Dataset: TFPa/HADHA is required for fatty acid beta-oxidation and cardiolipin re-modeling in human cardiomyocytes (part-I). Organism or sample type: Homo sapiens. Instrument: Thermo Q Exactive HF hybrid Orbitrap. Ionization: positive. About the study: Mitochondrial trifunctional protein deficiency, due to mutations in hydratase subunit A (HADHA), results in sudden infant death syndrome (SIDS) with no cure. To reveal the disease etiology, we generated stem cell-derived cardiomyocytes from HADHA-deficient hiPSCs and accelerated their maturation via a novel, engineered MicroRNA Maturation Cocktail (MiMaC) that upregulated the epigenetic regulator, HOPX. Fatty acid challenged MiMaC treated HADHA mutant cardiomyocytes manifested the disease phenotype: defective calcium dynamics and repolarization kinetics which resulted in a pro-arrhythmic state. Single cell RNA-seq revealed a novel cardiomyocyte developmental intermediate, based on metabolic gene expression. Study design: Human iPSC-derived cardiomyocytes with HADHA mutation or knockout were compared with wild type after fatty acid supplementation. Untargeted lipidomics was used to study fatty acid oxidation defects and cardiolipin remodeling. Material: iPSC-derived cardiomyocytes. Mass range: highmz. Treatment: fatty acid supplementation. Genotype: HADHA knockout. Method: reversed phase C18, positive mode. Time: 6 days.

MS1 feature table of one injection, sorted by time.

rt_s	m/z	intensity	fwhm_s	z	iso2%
649	1298.0495	6.4e4	6	1	47
649	1272.0349	5.7e4	6	-	-
649	1894.6023	4.9e4	6	-	-
649	1730.5324	5.0e4	4	-	-
650	1826.5727	4.1e4	2	-	-
650	1756.5419	6.7e4	8	-	-
650	1729.5238	7.7e4	8	-	-
650	1827.5864	5.7e4	5	-	-
651	1646.4825	7.7e4	3	1	70
651	1702.5133	4.1e4	8	1	-
651	1672.4983	1.6e5	5	1	65
651	1816.6377	9.1e4	2	-	-
651	1842.6334	7.2e4	1	-	-
652	1698.5142	2.8e5	5	1	77
652	1839.6339	2.3e5	4	1	84
652	1759.5732	1.7e5	3	1	-
652	1865.6501	1.3e5	4	1	88
652	1733.5522	6.0e4	6	1	-
652	1325.0705	4.7e4	6	-	-
652	1902.5427	4.2e4	4	1	-
654	1724.5302	4.2e5	5	1	76
654	1785.5888	2.6e5	4	1	-
654	1754.5406	1.2e5	7	1	-
654	1720.5781	9.0e4	4	1	-
654	1666.5342	7.8e4	4	1	52
654	1694.5610	7.6e4	4	1	-
654	1892.6677	5.7e4	4	1	-
654	1604.4712	4.9e4	4	1	77
654	1868.6585	4.0e4	3	1	-
654	1745.5924	8.5e4	4	1	-
654	1748.5923	4.8e4	3	-	-
655	1778.5697	4.1e5	4	-	-
655	1896.6197	2.0e5	6	1	94
655	1691.5463	1.7e5	3	1	78
655	1780.5523	1.5e5	5	1	60
655	1811.6070	1.4e5	4	1	-
655	1806.5703	1.3e5	4	1	69
655	1717.5608	1.0e5	3	1	-
655	1747.5950	7.6e4	3	-	-
655	1665.5311	7.5e4	4	-	-
655	1661.4954	7.1e4	4	-	-
655	1771.6100	6.8e4	3	-	-
655	1773.6148	5.5e4	4	1	-
655	1722.5592	4.4e4	3	1	-
655	1891.6683	4.3e4	4	-	-
655	1633.4988	3.8e4	4	1	53
655	1772.6126	7.5e4	3	-	-
655	1660.4968	7.2e4	4	-	-
655	1677.5721	4.5e4	3	1	77
655	1809.5887	3.9e4	5	-	-
655	1683.5243	2.8e5	3	1	26
655	1656.5046	2.8e5	4	1	68
655	1802.5780	2.7e5	4	1	76
655	1779.5729	1.9e5	4	-	-
655	1630.4884	1.5e5	3	1	69
655	1708.5373	1.1e5	4	1	58
655	1686.5061	1.1e5	3	1	68
655	1832.5890	7.5e4	5	1	-
655	1922.6357	6.0e4	5	1	83
655	1651.5519	5.4e4	3	1	77
655	1830.6006	5.2e4	5	-	-
655	1707.5328	4.5e4	7	-	-
656	1682.5201	2.4e5	4	-	-
656	1712.5256	1.0e5	3	1	-
656	1828.5925	8.1e4	8	1	-
656	1738.5467	5.3e4	4	1	-
656	1834.6024	4.9e4	5	-	-
659	1826.5807	4.1e4	5	-	-
659	1324.0686	4.5e4	6	-	-
661	1574.4313	9.2e4	5	1	66
661	1572.4316	4.7e4	5	-	-
661	1573.4322	8.0e4	5	-	-
664	1768.5507	1.5e5	2	1	-
664	1804.5912	1.1e5	3	-	-
664	1794.5667	3.3e5	2	1	-
664	1820.5827	2.8e5	2	1	-
664	1778.5732	2.3e5	5	1	-
664	1847.6050	2.2e5	3	-	-
664	1274.0491	1.2e5	4	1	42
664	1873.6211	1.1e5	3	-	-
664	1789.6195	1.0e5	2	1	-
664	1248.0335	8.6e4	3	1	52
664	1764.6072	8.0e4	2	-	-
664	1815.6289	7.3e4	3	1	-
664	1782.5761	6.5e4	3	1	66
664	1808.5915	6.3e4	3	1	68
664	1899.6379	5.4e4	3	1	28
664	1841.6441	3.9e4	3	1	-
666	1760.5282	1.3e5	5	1	84
666	1777.4841	1.2e5	4	-	-
666	1745.6857	9.2e4	5	-	-
666	1734.5097	8.1e4	5	1	75
666	1789.6007	7.8e4	1	-	-
666	1946.4465	6.8e4	6	1	-
666	1920.4280	5.8e4	5	1	73
666	1860.4668	5.6e4	5	1	-
666	1775.5918	2.6e5	5	1	-
666	1802.5034	1.9e5	5	1	-
666	1828.5248	1.9e5	4	1	-
666	1831.5237	1.6e5	4	1	-
666	1744.7663	8.1e4	4	-	-
666	1886.4820	6.9e4	5	1	-
666	1740.8137	6.9e4	2	-	-
666	1776.4931	6.0e4	4	-	-
666	1744.8296	5.7e4	5	1	85
666	1864.4674	5.0e4	5	1	-
666	1806.4987	4.5e4	1	-	-
666	1766.8933	4.2e4	3	-	-
666	1739.8688	4.1e4	2	1	-
666	1718.8058	3.9e4	3	1	-
666	1795.6338	1.1e5	1	-	-
667	1820.6446	1.2e5	1	-	-
667	1769.6320	4.4e5	4	-	-
667	1830.5264	2.7e5	4	-	-
667	1805.5020	1.1e5	4	1	-
667	1863.4661	7.7e4	5	-	-
667	1858.5497	7.0e4	4	1	-
667	1833.5333	4.8e4	3	-	-
668	1671.5648	6.0e4	3	1	-
668	1763.5369	4.8e4	3	-	-
668	1804.4939	1.8e5	4	-	-
668	1696.5764	1.6e5	3	1	-
668	1843.6615	1.5e5	4	-	-
668	1723.5755	1.4e5	5	1	-
668	1786.5388	1.4e5	5	1	73
668	1845.6700	1.1e5	4	-	-
668	1888.4892	1.1e5	5	1	57
668	1812.5519	9.4e4	5	1	87
668	1750.5902	6.2e4	4	-	-
668	1770.8484	5.4e4	4	1	79
668	1880.5617	5.0e4	5	1	-
668	1919.4289	4.0e4	2	-	-
668	1797.8735	3.9e4	2	-	-
668	1854.5445	1.2e5	4	1	-
668	1669.5614	8.0e4	2	1	-
668	1838.5653	6.5e4	3	1	79
668	1648.4968	6.2e4	3	1	53
668	1674.5132	2.6e5	3	1	65
668	1844.6660	2.0e5	4	-	-
668	1846.6614	5.6e4	2	-	-
668	1912.5038	4.8e4	6	1	-
668	1815.5613	4.4e4	2	-	-
668	1948.4451	4.2e4	3	1	43
669	1940.5251	4.1e4	3	-	-
670	1848.6172	4.1e5	4	1	78
670	1752.5616	3.0e5	4	1	-
670	1778.5824	1.9e5	4	-	-
670	1874.6346	1.3e5	4	1	78
670	1804.5941	1.1e5	3	1	-
670	1300.0647	8.5e4	4	1	51
670	1656.5038	4.0e4	2	1	-
670	1870.6801	4.0e4	4	1	-
670	1831.6175	6.4e4	3	-	-
671	1682.5190	3.8e4	2	1	-
671	1588.4203	1.1e5	4	1	68
671	1562.4046	6.5e4	4	1	72
671	1614.4366	1.1e5	3	1	73
671	1544.3937	6.7e4	2	-	-
671	1518.3771	5.0e4	2	1	-
672	1545.3979	7.3e4	2	-	-
672	1406.2688	1.4e5	2	1	58
672	1401.3141	6.6e4	2	1	54
672	1640.4508	5.8e4	4	1	87
672	1328.2219	4.9e4	3	1	53
673	1380.2533	3.8e5	3	1	55
673	1375.2984	1.6e5	3	1	62
673	1684.5277	4.2e4	3	-	-
674	1429.3359	3.0e5	3	1	-
674	1685.5344	6.2e4	4	-	-
674	1520.3935	4.3e5	4	1	66
674	1702.5446	2.3e5	4	1	74
674	1572.4249	1.7e5	4	1	67
674	1494.3766	7.6e4	3	1	57
674	1468.3610	6.5e4	3	1	63
674	1542.4553	5.1e4	3	1	24
675	1676.5312	1.4e5	4	1	73
675	1723.6083	7.0e4	4	1	85
675	1697.5933	6.0e4	3	1	65
675	1728.5609	4.1e5	4	1	74
675	1806.6083	3.6e5	4	1	85
675	1775.6370	1.3e5	3	1	72
675	1749.6237	1.1e5	4	1	83
675	1646.4443	7.7e4	3	1	-
675	1515.4403	7.0e4	4	1	-
675	1801.6554	6.7e4	4	1	85
675	1900.6512	6.0e4	5	1	103
675	1719.4913	3.8e4	3	1	58
676	1603.5487	1.8e5	4	1	65
676	1715.5763	1.3e5	5	-	-
676	1707.6118	1.2e5	4	1	74
676	1233.0432	1.1e5	6	-	-
676	1832.6240	1.1e5	5	1	81
676	1541.4562	4.1e4	3	-	-
677	1691.5596	8.1e4	5	1	16
677	1234.0478	5.7e4	5	1	-
677	1206.0241	5.5e4	5	1	-
677	1714.5730	3.2e5	5	-	-
677	1710.5383	7.0e4	6	1	-
677	1232.0400	1.4e5	5	-	-
677	1739.5855	1.2e5	5	-	-
